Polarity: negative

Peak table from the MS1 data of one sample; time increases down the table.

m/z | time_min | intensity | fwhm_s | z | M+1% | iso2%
162.983 | 11.76 | 1.1e1 | 5 | - | - | -
146.902 | 11.76 | 4.1e0 | 5 | - | - | -
103.921 | 11.78 | 8.0e0 | 6 | - | - | -
207.847 | 11.78 | 6.9e0 | 6 | - | - | -
160.848 | 11.79 | 1.8e1 | 4 | - | - | -
172.832 | 11.79 | 1.6e1 | 4 | - | - | -
141.865 | 11.80 | 8.0e0 | 6 | - | - | -
187.850 | 11.80 | 6.7e0 | 4 | - | - | -
164.835 | 11.81 | 1.0e1 | 3 | - | - | -
118.927 | 11.81 | 7.7e0 | 9 | - | - | -
151.874 | 11.81 | 4.1e0 | 8 | - | - | -
184.863 | 11.82 | 7.1e0 | 3 | - | - | -
126.930 | 11.83 | 7.1e0 | 3 | - | - | -
128.926 | 11.83 | 5.9e0 | 5 | - | - | -
190.925 | 11.85 | 6.1e0 | 6 | - | - | -
341.707 | 11.85 | 4.9e0 | 3 | - | - | -
162.843 | 11.86 | 2.0e1 | 4 | - | - | -
136.893 | 11.86 | 1.4e1 | 5 | - | - | -
141.875 | 11.86 | 8.2e0 | 4 | - | - | -
118.901 | 11.86 | 5.1e0 | 5 | - | - | -
102.946 | 11.87 | 2.5e1 | 9 | - | - | -
205.844 | 11.87 | 1.2e1 | 5 | - | - | -
265.152 | 11.88 | 2.8e1 | 2 | - | - | -
206.972 | 11.88 | 1.1e1 | 3 | - | - | -
122.891 | 11.88 | 3.0e0 | 5 | - | - | -
174.867 | 11.89 | 9.1e0 | 4 | - | - | -
134.986 | 11.90 | 7.1e0 | 9 | - | - | -
162.983 | 11.91 | 1.0e1 | 5 | - | - | -
141.872 | 11.92 | 1.2e1 | 5 | - | - | -
170.834 | 11.92 | 2.1e1 | 5 | - | - | -
153.874 | 11.92 | 1.0e1 | 13 | - | - | -
146.941 | 11.92 | 1.0e1 | 5 | - | - | -
197.851 | 11.92 | 6.8e0 | 6 | - | - | -
265.148 | 11.93 | 3.0e1 | 5 | - | - | -
197.809 | 11.93 | 2.9e1 | 32 | - | - | -
114.937 | 11.93 | 1.8e1 | 9 | - | - | -
178.977 | 11.93 | 1.1e1 | 4 | - | - | -
195.812 | 11.94 | 2.1e1 | 6 | - | - | -
172.833 | 11.94 | 2.1e1 | 9 | - | - | -
102.949 | 11.94 | 2.0e1 | 6 | - | - | -
157.875 | 11.94 | 7.1e0 | 4 | - | - | -
168.987 | 11.95 | 5.1e0 | 5 | - | - | -
272.801 | 11.95 | 5.1e0 | 4 | - | - | -
137.012 | 11.96 | 3.2e1 | 4 | - | - | -
125.871 | 11.96 | 2.2e1 | 6 | - | - | -
168.837 | 11.96 | 1.6e1 | 4 | - | - | -
258.812 | 11.96 | 3.0e0 | 4 | - | - | -
311.169 | 11.97 | 1.8e1 | 6 | - | - | -
200.864 | 11.97 | 1.2e1 | 4 | - | - | -
485.274 | 11.97 | 1.1e1 | 4 | - | - | -
207.838 | 11.97 | 9.0e0 | 6 | - | - | -
134.896 | 11.97 | 2.8e1 | 18 | - | - | -
150.913 | 11.97 | 4.1e0 | 5 | - | - | -
136.891 | 11.99 | 1.8e1 | 8 | - | - | -
143.865 | 12.00 | 6.1e0 | 14 | - | - | -
187.977 | 12.00 | 5.1e0 | 5 | - | - | -
183.012 | 12.02 | 1.4e1 | 6 | - | - | -
159.870 | 12.02 | 1.1e1 | 5 | - | - | -
195.815 | 12.03 | 2.4e1 | 5 | - | - | -
208.826 | 12.04 | 5.1e0 | 4 | - | - | -
172.866 | 12.05 | 1.2e1 | 6 | - | - | -
173.873 | 12.05 | 1.1e1 | 4 | - | - | -
405.275 | 12.06 | 1.9e1 | 5 | - | - | -
168.839 | 12.06 | 1.8e1 | 5 | - | - | -
125.925 | 12.06 | 1.6e1 | 4 | - | - | -
178.978 | 12.06 | 7.1e0 | 7 | - | - | -
103.918 | 12.07 | 1.0e1 | 5 | - | - | -
134.991 | 12.07 | 9.1e0 | 7 | - | - | -
118.988 | 12.07 | 6.1e0 | 6 | - | - | -
114.936 | 12.08 | 1.5e1 | 4 | - | - | -
146.944 | 12.08 | 8.1e0 | 4 | - | - | -
160.846 | 12.08 | 1.9e1 | 4 | - | - | -
170.830 | 12.11 | 2.2e1 | 5 | - | - | -
102.951 | 12.11 | 1.8e1 | 7 | - | - | -
172.830 | 12.12 | 3.0e1 | 4 | - | - | -
174.826 | 12.12 | 6.1e0 | 3 | - | - | -
127.869 | 12.13 | 2.0e1 | 7 | - | - | -
164.844 | 12.13 | 1.3e1 | 7 | - | - | -
103.925 | 12.13 | 6.5e0 | 6 | - | - | -
101.925 | 12.13 | 6.1e0 | 8 | - | - | -
135.897 | 12.13 | 4.1e0 | 2 | - | - | -
485.281 | 12.13 | 2.1e1 | 6 | - | - | -
405.267 | 12.13 | 1.8e1 | 7 | - | - | -
157.860 | 12.13 | 5.1e0 | 5 | - | - | -
190.836 | 12.13 | 4.7e0 | 7 | - | - | -
146.931 | 12.14 | 9.1e0 | 6 | - | - | -
141.861 | 12.14 | 6.1e0 | 3 | - | - | -
161.869 | 12.15 | 1.3e1 | 5 | - | - | -
125.928 | 12.17 | 1.6e1 | 6 | - | - | -
200.853 | 12.17 | 7.0e0 | 3 | - | - | -
218.864 | 12.17 | 6.1e0 | 6 | - | - | -
114.933 | 12.19 | 1.1e1 | 3 | - | - | -
137.010 | 12.19 | 2.8e1 | 10 | - | - | -
135.901 | 12.19 | 8.7e0 | 3 | - | - | -
125.876 | 12.21 | 2.7e1 | 10 | - | - | -
144.925 | 12.21 | 1.7e1 | 7 | - | - | -
199.851 | 12.21 | 1.4e1 | 6 | - | - | -
160.846 | 12.22 | 2.4e1 | 4 | - | - | -
311.168 | 12.22 | 2.1e1 | 6 | - | - | -
173.877 | 12.22 | 1.0e1 | 5 | - | - | -
141.867 | 12.22 | 1.0e1 | 4 | - | - | -
100.933 | 12.23 | 3.3e1 | 5 | - | - | -
102.947 | 12.23 | 2.2e1 | 8 | - | - | -
172.828 | 12.23 | 1.8e1 | 6 | - | - | -
145.932 | 12.23 | 6.1e0 | 5 | - | - | -
405.275 | 12.24 | 1.9e1 | 4 | - | - | -
485.275 | 12.24 | 1.9e1 | 6 | - | - | -
117.929 | 12.24 | 2.9e1 | 10 | - | - | -
162.984 | 12.24 | 1.1e1 | 10 | - | - | -
164.841 | 12.24 | 1.0e1 | 6 | - | - | -
136.888 | 12.25 | 1.5e1 | 4 | - | - | -
118.927 | 12.25 | 1.3e1 | 9 | - | - | -
118.934 | 12.26 | 8.0e0 | 8 | - | - | -
137.897 | 12.27 | 3.6e0 | 5 | - | - | -
134.898 | 12.28 | 2.8e1 | 6 | - | - | -
125.872 | 12.28 | 2.3e1 | 6 | - | - | -
189.855 | 12.28 | 5.1e0 | 5 | - | - | -
272.791 | 12.29 | 8.1e0 | 4 | - | - | -
103.926 | 12.29 | 5.1e0 | 5 | - | - | -
172.865 | 12.30 | 1.1e1 | 9 | - | - | -
141.872 | 12.30 | 7.1e0 | 7 | - | - | -
195.813 | 12.30 | 2.4e1 | 15 | - | - | -
123.905 | 12.30 | 8.1e0 | 3 | - | - | -
162.841 | 12.31 | 1.9e1 | 4 | - | - | -
182.870 | 12.31 | 6.1e0 | 7 | - | - | -
125.929 | 12.32 | 1.5e1 | 3 | - | - | -
216.855 | 12.32 | 1.4e1 | 5 | - | - | -
118.998 | 12.32 | 9.1e0 | 6 | - | - | -
187.977 | 12.32 | 7.4e0 | 3 | - | - | -
101.940 | 12.32 | 6.1e0 | 5 | - | - | -
112.980 | 12.32 | 6.1e0 | 4 | - | - | -
172.829 | 12.35 | 2.3e1 | 7 | - | - | -
207.838 | 12.35 | 1.1e1 | 4 | - | - | -
102.952 | 12.36 | 2.0e1 | 4 | - | - | -
146.940 | 12.39 | 9.1e0 | 8 | - | - | -
134.983 | 12.40 | 1.1e1 | 5 | - | - | -
174.836 | 12.41 | 1.3e1 | 5 | - | - | -
159.872 | 12.41 | 1.2e1 | 6 | - | - | -
312.163 | 12.41 | 6.1e0 | 4 | - | - | -
135.899 | 12.41 | 1.0e1 | 4 | - | - | -
136.891 | 12.42 | 1.5e1 | 4 | - | - | -
207.846 | 12.42 | 8.9e0 | 6 | - | - | -
144.918 | 12.42 | 7.1e0 | 5 | - | - | -
406.268 | 12.43 | 6.1e0 | 6 | - | - | -
170.833 | 12.44 | 2.0e1 | 6 | - | - | -
160.844 | 12.44 | 1.8e1 | 9 | - | - | -
134.988 | 12.44 | 7.1e0 | 3 | - | - | -
216.855 | 12.46 | 8.9e0 | 7 | - | - | -
118.990 | 12.46 | 8.1e0 | 8 | - | - | -
103.922 | 12.46 | 6.1e0 | 6 | - | - | -
126.936 | 12.46 | 4.1e0 | 4 | - | - | -
197.809 | 12.47 | 2.3e1 | 4 | - | - | -
125.875 | 12.47 | 2.1e1 | 7 | - | - | -
123.902 | 12.47 | 7.6e0 | 4 | - | - | -
183.012 | 12.48 | 9.1e0 | 5 | - | - | -
153.867 | 12.48 | 6.1e0 | 5 | - | - | -
136.892 | 12.49 | 1.4e1 | 3 | - | - | -
312.168 | 12.49 | 8.1e0 | 5 | - | - | -
742.465 | 12.49 | 7.1e0 | 4 | - | - | -
145.933 | 12.49 | 6.1e0 | 7 | - | - | -
511.963 | 12.50 | 6.9e0 | 7 | - | - | -
199.855 | 12.51 | 1.7e1 | 4 | - | - | -
170.836 | 12.52 | 2.6e1 | 7 | - | - | -
405.261 | 12.52 | 2.1e1 | 3 | - | - | -
178.981 | 12.52 | 7.1e0 | 4 | - | - | -
265.143 | 12.52 | 5.8e0 | 3 | - | - | -
160.847 | 12.52 | 2.2e1 | 5 | - | - | -
161.857 | 12.52 | 1.1e1 | 4 | - | - | -
141.869 | 12.52 | 8.1e0 | 8 | - | - | -
521.987 | 12.54 | 6.1e0 | 8 | - | - | -
234.810 | 12.54 | 5.1e0 | 5 | - | - | -
741.491 | 12.55 | 5.1e0 | 3 | - | - | -
123.890 | 12.57 | 4.1e0 | 5 | - | - | -
208.831 | 12.58 | 5.1e0 | 5 | - | - | -
134.895 | 12.59 | 3.1e1 | 6 | - | - | -
125.935 | 12.59 | 1.6e1 | 3 | - | - | -
103.922 | 12.59 | 1.0e1 | 5 | - | - | -
195.814 | 12.60 | 2.1e1 | 11 | - | - | -
127.871 | 12.60 | 1.6e1 | 13 | - | - | -
125.872 | 12.62 | 1.8e1 | 15 | - | - | -
118.992 | 12.62 | 5.8e0 | 5 | - | - | -
161.861 | 12.63 | 1.4e1 | 6 | - | - | -
112.990 | 12.63 | 7.1e0 | 4 | - | - | -
153.871 | 12.63 | 8.1e0 | 12 | - | - | -
265.149 | 12.63 | 7.1e0 | 2 | - | - | -
129.939 | 12.63 | 4.4e0 | 5 | - | - | -
101.933 | 12.67 | 9.1e0 | 4 | - | - | -
187.852 | 12.67 | 5.1e0 | 5 | - | - | -
141.865 | 12.67 | 5.1e0 | 2 | - | - | -
164.836 | 12.68 | 7.1e0 | 5 | - | - | -
161.868 | 12.69 | 1.0e1 | 7 | - | - | -
167.873 | 12.69 | 3.0e0 | 5 | - | - | -
199.805 | 12.70 | 1.5e1 | 7 | - | - | -
135.897 | 12.70 | 8.1e0 | 8 | - | - | -
216.864 | 12.70 | 6.1e0 | 4 | - | - | -
183.018 | 12.71 | 8.6e0 | 5 | - | - | -
172.834 | 12.72 | 2.8e1 | 8 | - | - | -
125.928 | 12.72 | 2.1e1 | 7 | - | - | -
170.831 | 12.73 | 2.6e1 | 6 | - | - | -
168.836 | 12.73 | 1.9e1 | 9 | - | - | -
